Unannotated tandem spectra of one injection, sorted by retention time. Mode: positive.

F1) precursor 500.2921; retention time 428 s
+ (≤ 15 %) | 475.9653, 274.1848, 227.8005, 465.2621, 498.3286, 261.1152, 371.2051, 386.1933, 374.2637, 281.2554
++ (15–50 %) | 497.3585, 273.1812, 498.3734
+++ (> 50 %) | 500.2939

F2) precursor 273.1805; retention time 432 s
+ (≤ 15 %) | 271.2787, 220.0396, 95.0860, 195.1361, 230.2170, 137.1326, 140.1133, 271.1738, 261.1571, 111.1076, 231.2229, 270.9805
++ (15–50 %) | 212.2094
+++ (> 50 %) | 273.1802

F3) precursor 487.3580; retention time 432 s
+ (≤ 15 %) | 174.0772, 299.2002, 417.2794, 455.3473, 391.3461, 451.2624, 311.1953, 372.2375, 153.0895, 235.1312, 457.0988
++ (15–50 %) | 485.1158, 228.2424
+++ (> 50 %) | 487.3574

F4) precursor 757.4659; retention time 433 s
+ (≤ 15 %) | 755.4666, 744.2232, 387.2816, 503.2468, 723.4233, 645.3287, 653.7794, 324.1925, 754.9934, 429.2891, 484.3389, 669.4065, 715.0645
+++ (> 50 %) | 757.4747

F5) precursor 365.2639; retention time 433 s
+ (≤ 15 %) | 330.7801, 98.9617, 314.2857, 285.1308, 142.9357, 350.2917, 227.9479, 132.9970, 210.1191, 230.0713, 335.1746, 249.8167, 172.0455
+++ (> 50 %) | 365.2645

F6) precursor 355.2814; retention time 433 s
+ (≤ 15 %) | 204.9154, 336.2978, 333.3080, 325.3619, 308.9244, 123.1171, 235.1405
++ (15–50 %) | 331.2984, 337.2742, 353.2709, 153.8811, 332.3082, 245.2320
+++ (> 50 %) | 355.2827

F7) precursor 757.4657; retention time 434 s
+ (≤ 15 %) | 753.9250, 713.4105, 503.2388, 722.0270, 271.1150, 281.2657, 708.7507, 743.4147, 721.3105, 116.9993, 721.9200, 727.4708
++ (15–50 %) | 245.8282
+++ (> 50 %) | 757.4678

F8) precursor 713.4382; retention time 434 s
++ (15–50 %) | 656.5255, 343.1724, 664.7264, 277.1817, 593.3087, 681.1644, 387.2709, 467.4502, 377.2772, 459.2372, 694.7737, 529.4377, 711.4116
+++ (> 50 %) | 713.4450

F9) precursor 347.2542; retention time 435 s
+ (≤ 15 %) | 326.1306
++ (15–50 %) | 345.2454, 338.1617, 235.2381, 331.2906, 279.1400, 345.2993, 254.1258
+++ (> 50 %) | 347.2570

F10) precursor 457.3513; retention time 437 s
++ (15–50 %) | 191.1404, 382.0354, 119.0859, 224.0612, 313.2033, 313.2737, 433.2488, 361.8434, 415.3586, 345.7433, 343.2239, 416.2434, 455.2704
+++ (> 50 %) | 457.3450

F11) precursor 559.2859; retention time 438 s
+ (≤ 15 %) | 439.3307, 557.2952, 526.8537, 226.9467, 142.9356, 391.2846, 440.3454, 191.0992, 487.3005, 319.0388, 442.4236, 411.3127
++ (15–50 %) | 479.3994
+++ (> 50 %) | 559.2881

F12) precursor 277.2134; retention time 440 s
+ (≤ 15 %) | 213.0810, 164.9056, 153.0897
++ (15–50 %) | 257.2514, 149.0243, 275.1676, 107.0854
+++ (> 50 %) | 277.2138

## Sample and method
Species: Homo sapiens
Instrument: maXis
Preparation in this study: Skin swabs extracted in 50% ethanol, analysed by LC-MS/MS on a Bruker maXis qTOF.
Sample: material: facial skin swab; time: day 6
Project: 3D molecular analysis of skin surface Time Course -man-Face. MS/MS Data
